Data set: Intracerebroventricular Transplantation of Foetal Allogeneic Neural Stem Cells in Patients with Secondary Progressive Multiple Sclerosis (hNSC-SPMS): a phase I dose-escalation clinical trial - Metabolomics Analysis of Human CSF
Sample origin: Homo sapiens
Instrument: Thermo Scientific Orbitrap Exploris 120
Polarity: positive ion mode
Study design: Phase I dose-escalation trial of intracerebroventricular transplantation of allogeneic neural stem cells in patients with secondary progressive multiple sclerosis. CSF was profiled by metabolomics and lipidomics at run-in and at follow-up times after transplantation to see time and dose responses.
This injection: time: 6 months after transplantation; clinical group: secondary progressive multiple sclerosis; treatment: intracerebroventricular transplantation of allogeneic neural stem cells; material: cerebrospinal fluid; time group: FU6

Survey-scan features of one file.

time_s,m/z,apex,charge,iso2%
227,608.8773,4.9e5,-,-
227,521.1184,4.6e5,1,23
227,834.6006,4.6e5,1,21
227,472.9021,3.9e5,-,-
227,725.5576,3.7e5,1,-
227,906.8265,3.2e5,-,-
227,788.5568,2.9e5,-,-
227,790.5733,2.9e5,-,-
227,770.5676,2.7e5,2,-
227,816.5885,2.5e5,-,-
227,693.1175,2.5e5,1,-
227,731.6072,2.2e5,1,-
227,818.5681,2.2e5,2,-
227,811.6693,1.9e5,1,-
227,806.0615,1.8e5,-,-
227,744.8527,1.8e5,-,-
227,391.2844,1.3e5,-,-
227,676.8648,1.2e5,-,-
227,84.0809,1.2e5,-,-
227,88.1122,1.2e5,-,-
227,667.1770,1.2e5,-,-
227,821.5889,1.2e5,2,-
227,816.0547,1.1e5,-,-
227,171.1492,1.0e5,-,-
227,225.0605,9.7e4,-,-
227,767.0695,9.2e4,-,-
227,343.7875,9.1e4,-,-
227,814.5457,8.9e4,2,-
227,405.2385,7.9e4,-,-
227,356.2936,6.8e4,-,-
227,116.0820,6.4e4,-,-
227,841.5670,6.3e4,-,-
227,800.5832,5.9e4,-,-
228,766.5751,5.2e5,1,-
228,768.5909,4.4e5,-,-
228,794.6059,4.0e5,1,-
228,798.1635,3.1e5,-,-
228,704.5791,2.6e5,-,-
228,649.1249,2.4e5,-,-
228,772.5854,2.0e5,-,-
